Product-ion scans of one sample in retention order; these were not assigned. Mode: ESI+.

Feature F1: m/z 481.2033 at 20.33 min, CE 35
above 25% of base peak: 182.9819
5-25%: 164.9753
below 5%: 136.9650; 147.0418; 462.9360

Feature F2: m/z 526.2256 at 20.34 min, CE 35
above 25% of base peak: 183.0885; 184.0943; 365.2829; 479.8707; 507.9450
5-25%: 165.1319; 166.0870; 227.2292; 231.9212; 309.8959; 332.1735; 346.9673; 350.0011; 352.2105; 390.3555; 407.1300; 482.0761; 491.8964; 509.2626
below 5%: 182.0428; 276.0747; 327.3385; 346.2298; 364.4341; 394.2458; 429.9713

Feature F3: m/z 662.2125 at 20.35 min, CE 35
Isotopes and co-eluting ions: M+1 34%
above 25% of base peak: 287.1165; 304.9870; 322.9736; 450.8417; 479.0490
5-25%: 241.0687; 259.0397; 269.0414; 302.8577; 321.9359; 333.0377; 340.0045; 415.0333; 432.8571; 460.8344; 496.9161; 608.9340; 626.6146
below 5%: 223.2275; 318.2822; 341.0055; 371.0181; 397.0554; 462.9009; 480.9537; 509.1070; 555.2613; 590.6274

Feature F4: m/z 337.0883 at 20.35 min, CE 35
above 25% of base peak: 175.0891; 290.9019; 319.1722
5-25%: 131.0695; 149.0365; 186.8863; 231.2363; 240.8620; 245.2297; 247.0006; 264.9465; 266.2332; 277.0544; 278.0347; 291.7115; 295.1509; 295.9649; 300.2772; 301.1417; 309.3499; 318.1368; 323.2533
below 5%: 146.0518; 177.0446; 188.7935; 202.8217; 306.9770; 313.8978

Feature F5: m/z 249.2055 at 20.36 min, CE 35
above 25% of base peak: 115.0428; 172.9574; 230.9827
5-25%: 100.9608; 116.9178; 175.0056; 203.0801
below 5%: 123.0342; 133.0207; 134.9164; 141.9773; 143.1450; 147.0027; 149.1314; 151.1497; 159.0412; 161.2060; 189.0474; 192.9008; 207.1172; 213.0874; 221.0003

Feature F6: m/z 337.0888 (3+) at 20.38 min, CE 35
above 25% of base peak: 131.0260; 175.1578; 249.0627; 277.1340; 291.1311; 300.7398; 309.1489; 319.2626
5-25%: 116.9496; 129.0068; 132.0619; 149.0095; 156.0615; 167.9248; 174.2305; 185.2117; 189.3276; 219.1774; 231.2820; 234.1311; 241.1715; 275.0632; 277.9614; 281.1605; 294.1563; 301.5155; 318.5769; 321.1486

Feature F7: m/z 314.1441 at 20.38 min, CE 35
above 25% of base peak: 116.8694; 278.1690; 278.9861
5-25%: 98.9851; 269.0170; 286.2769
below 5%: 135.1642; 171.9140; 180.1358; 183.1437; 225.0991; 230.0752; 243.0262; 261.2299; 268.2695; 271.2000; 272.2136; 273.0040; 285.1799; 293.2430; 293.9092; 295.1459; 295.7618; 298.9471; 300.1475

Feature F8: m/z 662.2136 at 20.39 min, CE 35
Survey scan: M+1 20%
above 25% of base peak: 287.0998; 305.0003; 322.7560; 450.5323; 478.8177
5-25%: 189.0078; 258.8892; 269.1288; 302.8888; 388.9726; 398.1176; 415.1963; 444.8918; 451.1814; 461.0699; 563.9927; 573.0028; 626.8760
below 5%: 239.1333; 241.0307; 304.2235; 309.0916; 350.8795; 355.1906; 410.1451; 417.4597; 433.0486; 443.2453

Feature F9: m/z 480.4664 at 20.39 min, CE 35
above 25% of base peak: 182.0605; 183.0205; 183.9890
5-25%: 165.0484; 165.8611; 286.0703; 350.1878; 350.8512; 420.0321; 444.3651; 462.1618
below 5%: 147.0114; 148.0932; 153.2019; 278.7283; 280.1817; 288.7579; 320.0269; 327.1788; 332.0601; 352.9203; 354.2832; 398.8560; 418.3096; 436.2909; 439.2881; 461.5279; 462.9883

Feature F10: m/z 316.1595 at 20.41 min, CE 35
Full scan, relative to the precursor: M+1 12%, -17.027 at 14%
above 25% of base peak: 136.8540; 298.6971
below 5%: 101.0282; 116.9570; 118.9390; 271.1348; 296.1525

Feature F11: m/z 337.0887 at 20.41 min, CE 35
above 25% of base peak: 175.0397; 319.1624
5-25%: 124.9054; 128.9187; 130.9838; 149.0029; 156.9524; 159.0820; 179.0772; 189.1994; 203.0166; 206.0867; 223.1296; 266.8406; 275.0200; 277.1300; 290.9877; 301.1152; 318.1370; 328.2029
below 5%: 121.0097; 142.8907; 173.0701; 221.1581; 261.2692; 274.3015; 293.1274; 307.2238

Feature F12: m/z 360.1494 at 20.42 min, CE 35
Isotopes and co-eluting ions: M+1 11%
above 25% of base peak: 325.0761; 341.3571; 342.3755; 343.0190
5-25%: 163.0199; 289.0713; 307.1282; 313.3208
below 5%: 102.0573; 106.1422; 127.0181; 145.0222; 198.2334; 242.0808; 246.1877; 259.1316; 272.1157; 276.0984; 276.9183; 282.1273; 287.2793; 297.2203; 299.7031; 301.0755; 314.2603; 319.2296; 329.9786; 331.2173

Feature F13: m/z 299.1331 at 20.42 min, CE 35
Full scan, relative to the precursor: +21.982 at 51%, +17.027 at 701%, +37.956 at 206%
above 25% of base peak: 136.8892; 281.2259; 283.1639; 297.1082
5-25%: 100.9750; 119.0180; 121.0988; 131.0947; 174.0371; 229.0454; 238.9020; 253.1370; 257.1831; 267.2647; 268.7762; 270.1602; 271.2041; 280.3474; 284.0614
below 5%: 153.1044; 162.9930; 185.1427; 224.9474; 241.0709; 244.8251; 255.1355; 285.0288; 293.1752

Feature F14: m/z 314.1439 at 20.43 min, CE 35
above 25% of base peak: 116.8714; 278.9280; 296.3403
5-25%: 98.9967; 225.2030; 260.9443; 278.1607; 286.2657; 300.0412
below 5%: 163.0159; 183.9854; 199.0093; 201.0480; 216.7707; 241.1410; 243.1140; 268.1338; 269.0411; 274.2115; 275.2138; 276.1295; 277.0706; 297.2972

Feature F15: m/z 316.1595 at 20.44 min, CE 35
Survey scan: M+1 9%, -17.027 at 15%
above 25% of base peak: 136.8983
5-25%: 118.9649; 297.1268; 297.8124
below 5%: 100.8965; 271.0239; 272.2485; 273.2562; 280.0861; 281.1169; 287.2887; 299.9338

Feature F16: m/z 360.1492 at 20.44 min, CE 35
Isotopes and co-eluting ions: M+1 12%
above 25% of base peak: 324.7047; 341.3875
5-25%: 198.1705; 289.1069; 323.2199
below 5%: 163.0350; 171.2102; 178.8305; 181.2081; 273.1961; 297.3307; 302.1739; 312.1315; 316.3206; 318.2086; 325.3764; 332.1855; 346.3475

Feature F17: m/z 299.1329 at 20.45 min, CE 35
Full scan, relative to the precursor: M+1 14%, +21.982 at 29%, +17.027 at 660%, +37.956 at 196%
above 25% of base peak: 136.9350; 280.3342; 281.1076; 282.9966
5-25%: 100.9711; 109.1188; 118.9859; 130.8453; 225.1331; 229.1851; 253.1242; 254.0530; 255.1802; 257.0934; 263.0789; 284.0719; 289.9589; 297.1005
below 5%: 140.1116; 167.0423; 169.0071; 172.2173; 177.8397; 183.0115; 233.1655; 268.9571; 273.0200; 285.1509

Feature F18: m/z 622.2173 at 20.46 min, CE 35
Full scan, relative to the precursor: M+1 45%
above 25% of base peak: 322.9556; 396.7544; 454.7400; 586.5895
5-25%: 211.0060; 254.9357; 264.9798; 286.9384; 322.3036; 404.7496; 418.8122; 436.4648; 437.1218; 454.0187; 550.3409; 562.0141; 604.1169
below 5%: 268.9979; 270.7228; 272.1537; 305.0950; 313.1617; 353.0408; 400.2840; 412.8085; 459.1951; 533.0169; 604.9114

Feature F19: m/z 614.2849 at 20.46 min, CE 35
above 25% of base peak: 288.8339; 349.7905; 357.3622; 438.1475; 444.3442; 451.2151; 468.1303; 472.9382; 480.0812; 552.4837; 596.2239
5-25%: 524.2162; 567.9647; 586.5294; 597.1160

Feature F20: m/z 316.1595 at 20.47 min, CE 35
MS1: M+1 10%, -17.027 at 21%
above 25% of base peak: 136.8940; 298.6876
below 5%: 100.9861; 118.9585; 154.1398; 271.0331; 281.0949; 299.9954

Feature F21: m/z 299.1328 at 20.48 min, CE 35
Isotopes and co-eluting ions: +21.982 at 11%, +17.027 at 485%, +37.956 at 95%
above 25% of base peak: 130.9922; 136.9211; 169.0829; 271.1945; 281.1537; 283.0283; 296.9698; 299.1346
5-25%: 178.9928; 183.0096; 191.1641; 208.9424; 211.0798; 214.9095; 225.0812; 229.2439; 239.0861; 241.2429; 243.1247; 252.7778; 255.0871; 257.1477; 263.2105; 267.1379; 270.2173; 280.2085; 284.2462; 290.2132

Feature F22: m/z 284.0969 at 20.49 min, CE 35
above 25% of base peak: 248.8143
5-25%: 104.9679; 230.9207; 266.1793
below 5%: 126.8768; 176.9758; 230.2495; 239.1173; 265.2658; 270.1157

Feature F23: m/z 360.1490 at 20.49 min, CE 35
above 25% of base peak: 306.7229; 324.3737; 324.9779; 342.3673
5-25%: 145.1455; 163.1172; 179.1837; 180.0275; 197.9785; 230.0744; 243.2618; 287.8184; 288.9167; 297.3115; 300.2957; 314.3787; 328.2410; 332.1051; 343.2424; 351.2409
below 5%: 199.2335; 226.2520; 231.2270; 273.2432; 286.1202; 298.0547; 301.2214; 315.0763

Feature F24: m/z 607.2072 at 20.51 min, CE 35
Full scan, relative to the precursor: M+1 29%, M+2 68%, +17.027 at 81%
above 25% of base peak: 255.1685; 284.8658; 322.6883; 325.2624; 342.8423; 416.9760; 457.2578; 587.1485
5-25%: 264.9051; 269.1308; 290.6856; 304.6824; 311.0242; 355.2507; 369.4367; 379.1564; 404.3133; 425.1686; 436.0751; 445.1296; 473.0873; 523.3878; 524.5629; 556.7009; 561.1722; 571.1246; 575.0902; 588.9128

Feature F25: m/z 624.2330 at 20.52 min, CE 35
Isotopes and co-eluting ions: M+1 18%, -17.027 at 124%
above 25% of base peak: 284.8174; 606.7175
5-25%: 311.0521; 313.1105; 399.0437; 416.7498; 456.9913; 474.7485; 589.2546; 605.6762
below 5%: 206.9704; 220.0678; 249.0341; 255.2348; 310.3752; 312.1456; 314.3125; 326.8859; 340.1926; 380.6528; 396.9903; 426.9644; 428.8590; 429.7201; 472.8896; 492.5009; 536.3018; 588.0525

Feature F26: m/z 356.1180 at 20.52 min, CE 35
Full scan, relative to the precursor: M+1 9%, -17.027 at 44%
above 25% of base peak: 338.6505
5-25%: 177.0407; 279.1817; 298.9163; 337.7746
below 5%: 113.0132; 141.0009; 142.1212; 145.9479; 215.9961; 234.0312; 242.1901; 253.0901; 267.0781; 269.1783; 282.6905; 293.2690; 295.1241; 298.1343; 300.8056; 303.3798; 312.0264; 313.6928

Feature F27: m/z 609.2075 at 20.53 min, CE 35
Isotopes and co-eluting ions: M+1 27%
above 25% of base peak: 265.0258; 342.6642; 355.2177; 447.2989; 474.8823; 475.7128; 493.2139; 593.3228
5-25%: 235.0034; 247.1030; 255.0173; 258.1493; 264.2839; 267.0145; 296.3448; 311.1555; 314.2427; 329.0552; 345.4089; 376.9601; 413.9594; 421.3706; 429.1336; 462.9557; 477.0134; 563.2149; 578.8840; 592.0075

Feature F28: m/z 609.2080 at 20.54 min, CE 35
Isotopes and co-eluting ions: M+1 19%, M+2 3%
above 25% of base peak: 228.8409; 264.9855; 477.5198; 520.6055; 591.2994; 593.3038
5-25%: 239.1550; 251.0263; 256.1940; 256.9419; 279.1072; 282.3055; 282.9846; 284.8138; 306.0656; 308.8557; 311.1584; 355.0181; 379.1631; 389.1573; 441.1379; 447.0808; 479.3781; 493.2869; 562.6776; 573.4722; 578.7039; 592.1906

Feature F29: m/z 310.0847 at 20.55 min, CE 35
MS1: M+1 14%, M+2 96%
above 25% of base peak: 179.9676; 180.9753
5-25%: 161.9180; 162.9714; 234.0482; 235.0750; 292.0825
below 5%: 143.9113; 144.9827; 274.1914; 291.1602; 293.1298

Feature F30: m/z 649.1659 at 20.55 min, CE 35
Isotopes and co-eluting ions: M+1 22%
above 25% of base peak: 252.9679; 289.1324; 307.2899; 311.1582; 313.0868; 345.2688; 466.3406; 473.0061; 486.0807; 487.2798; 515.2806; 530.0273; 533.3348; 552.2759; 581.6687; 588.5775; 630.3749; 631.1783
5-25%: 235.2135; 265.2506; 293.0938; 350.9800; 352.3406; 457.2408; 500.1399; 527.2071; 590.1823; 612.2367

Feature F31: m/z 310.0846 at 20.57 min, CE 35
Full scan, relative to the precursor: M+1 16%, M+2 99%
above 25% of base peak: 179.9839; 180.9698
5-25%: 161.9028; 162.9613; 234.0265; 235.0253; 292.0721
below 5%: 143.8644; 144.9616; 274.2000; 291.3354

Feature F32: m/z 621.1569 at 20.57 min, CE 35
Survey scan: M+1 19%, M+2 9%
above 25% of base peak: 311.1381
5-25%: 603.4783
below 5%: 180.9938; 235.1285; 293.2859; 310.0084; 312.1391; 323.1233; 353.0184; 387.1265; 481.2361; 487.0391; 602.5667

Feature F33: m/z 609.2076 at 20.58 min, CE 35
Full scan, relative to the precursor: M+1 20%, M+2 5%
above 25% of base peak: 591.0710; 593.3038
5-25%: 219.1271; 252.9081; 265.0647; 266.2618; 267.1117; 279.0944; 311.0870; 314.1390; 325.8120; 345.2503; 355.1016; 440.4724; 511.4837; 519.4153; 555.5778; 565.4045; 577.4969
below 5%: 235.2523; 255.1673; 313.1096; 327.0300; 335.0674; 341.1219; 357.1094; 427.3696; 447.2139

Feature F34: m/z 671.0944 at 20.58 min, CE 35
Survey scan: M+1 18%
above 25% of base peak: 529.0848; 546.1791; 546.9842
5-25%: 237.0762; 528.2044
below 5%: 236.0179; 433.0317; 449.1906; 530.1141; 547.9487

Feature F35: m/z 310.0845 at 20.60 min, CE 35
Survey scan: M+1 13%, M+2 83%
above 25% of base peak: 179.9637; 180.9688
5-25%: 161.9754; 163.0144; 234.0063; 234.9934; 292.0718
below 5%: 117.0083; 144.9857; 274.1965; 291.0936

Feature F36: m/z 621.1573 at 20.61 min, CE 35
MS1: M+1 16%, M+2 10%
above 25% of base peak: 311.1104
5-25%: 603.4366
below 5%: 181.0047; 182.8671; 201.1886; 235.0911; 255.0074; 258.9832; 338.0154; 353.2944; 359.3199; 369.3622; 387.2521; 412.2983; 414.8788; 417.1361; 428.8591; 458.9037; 481.1757; 484.5606; 487.9471; 604.3812

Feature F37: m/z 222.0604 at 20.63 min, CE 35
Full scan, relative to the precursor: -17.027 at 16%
above 25% of base peak: 186.8385
5-25%: 112.9161; 169.0058; 204.0208; 204.8001
below 5%: 143.0106; 151.9220; 175.1546; 176.0954; 185.1811

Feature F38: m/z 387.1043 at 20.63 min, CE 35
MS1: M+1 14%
above 25% of base peak: 183.0732
5-25%: 137.0830; 151.0313; 165.0384
below 5%: 122.9162; 132.9859; 147.0811; 369.2439

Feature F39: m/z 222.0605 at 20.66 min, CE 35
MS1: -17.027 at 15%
above 25% of base peak: 112.9282; 169.0170; 204.1656; 204.8593
5-25%: 123.0419; 143.0609; 152.1044; 174.9789; 185.0542
below 5%: 131.0943; 137.0287; 150.0475; 162.0769; 163.0385; 166.1116; 176.1398; 181.0851; 194.2010; 198.9150

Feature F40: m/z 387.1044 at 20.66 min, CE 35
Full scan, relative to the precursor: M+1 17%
above 25% of base peak: 183.0282
5-25%: 136.9893; 165.0178
below 5%: 118.9898; 147.0045; 151.0292; 324.2548; 368.6526; 369.3576

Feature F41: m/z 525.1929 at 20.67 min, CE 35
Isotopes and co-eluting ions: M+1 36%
above 25% of base peak: 182.9686
5-25%: 164.9635
below 5%: 333.1158; 345.1237; 362.6671; 363.2728; 479.1982; 506.7983

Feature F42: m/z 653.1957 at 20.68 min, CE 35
above 25% of base peak: 255.3122; 283.3466; 288.9890; 291.1819; 339.4039; 386.9116; 409.3652; 423.1586; 427.3197; 449.0023; 460.9877; 528.6124; 562.8199; 569.0099; 595.1934; 616.0678; 617.2690; 635.7077
5-25%: 485.4666; 553.1934

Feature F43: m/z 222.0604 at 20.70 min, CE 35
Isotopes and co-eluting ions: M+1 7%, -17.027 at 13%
above 25% of base peak: 186.7760
5-25%: 112.8806; 168.9633; 203.9244; 204.8012
below 5%: 152.1208

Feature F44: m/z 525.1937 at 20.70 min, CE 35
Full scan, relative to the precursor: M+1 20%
above 25% of base peak: 183.0304
5-25%: 165.0344
below 5%: 507.1985

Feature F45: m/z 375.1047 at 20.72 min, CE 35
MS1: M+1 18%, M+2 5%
above 25% of base peak: 182.9818; 357.2483
5-25%: 165.0013; 212.9181; 245.2479; 313.2717
below 5%: 121.0418; 137.1221; 195.2074; 202.9697; 209.0326; 247.2615; 252.9493; 269.0294; 270.9656; 272.6965; 275.0575; 278.1093; 284.8853; 315.2914; 316.7224; 326.0627; 331.1133; 338.9058

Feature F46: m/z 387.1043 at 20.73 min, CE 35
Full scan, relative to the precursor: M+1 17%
above 25% of base peak: 183.0288; 184.0704
5-25%: 138.0834; 165.0718; 166.0949; 371.3386
below 5%: 118.8577; 120.0227; 124.1397; 137.0876; 146.9437; 147.9555; 342.8735; 345.1326

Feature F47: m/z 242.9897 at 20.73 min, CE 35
above 25% of base peak: 196.9471; 201.8846; 225.0957
5-25%: 84.9560; 129.0281; 145.0678; 183.0320; 215.0702; 224.1688
below 5%: 99.0261; 127.1033; 131.0529; 151.0112; 154.0746; 155.0700; 158.8378; 169.1167; 172.2185; 181.0100; 189.1561; 195.1423; 198.0764; 199.0312; 219.1754; 219.9880; 231.1362

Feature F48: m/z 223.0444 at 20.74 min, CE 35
above 25% of base peak: 176.9911; 186.8142; 187.8049; 204.8491; 207.0291
5-25%: 112.9249; 113.9713; 151.9270; 169.0780; 169.9798; 205.7607; 209.0183
below 5%: 149.0272; 152.9707; 162.8258; 164.9363; 181.1164; 195.2023

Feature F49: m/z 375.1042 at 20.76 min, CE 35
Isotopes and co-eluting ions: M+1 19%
above 25% of base peak: 182.9671
5-25%: 137.0048; 165.0607; 213.0393; 253.1956; 313.2912; 325.3776; 338.9703; 356.3827; 357.1607
below 5%: 128.8957; 174.9481; 193.1481; 194.8543; 201.1420; 224.9146; 226.0349; 244.9252; 261.1538; 268.2925; 273.2796; 278.7793; 287.2532; 297.1621; 321.0353; 329.2448; 361.1477; 373.1115

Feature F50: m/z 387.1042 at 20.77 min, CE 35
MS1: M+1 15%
above 25% of base peak: 182.9960; 184.0554
5-25%: 137.1597; 164.9765; 166.0775; 371.3393
below 5%: 114.9867; 119.0286; 122.9880; 124.0599; 138.1514; 147.0363; 148.0295; 181.1814; 253.1945; 325.0272; 326.2395; 352.7697

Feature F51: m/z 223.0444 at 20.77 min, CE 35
above 25% of base peak: 177.0636; 186.7914; 187.9028; 205.0867; 206.9559
5-25%: 112.9241; 152.0096; 169.0104; 170.0431; 205.7775; 209.0780
below 5%: 113.9575; 138.9317; 144.1017; 153.0316; 162.9887; 179.0125; 181.1431; 195.1701

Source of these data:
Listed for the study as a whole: Petroselinum crispum, blank sample
Acquired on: LTQ-FT (Thermo Fisher Scientific)
This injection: treatment: greenhouse grown, 15N labeled; tissue: shoot; organism: Petroselinum crispum; cultivar: Paramount
Dataset: LC-MS analysis of parsley
Accession: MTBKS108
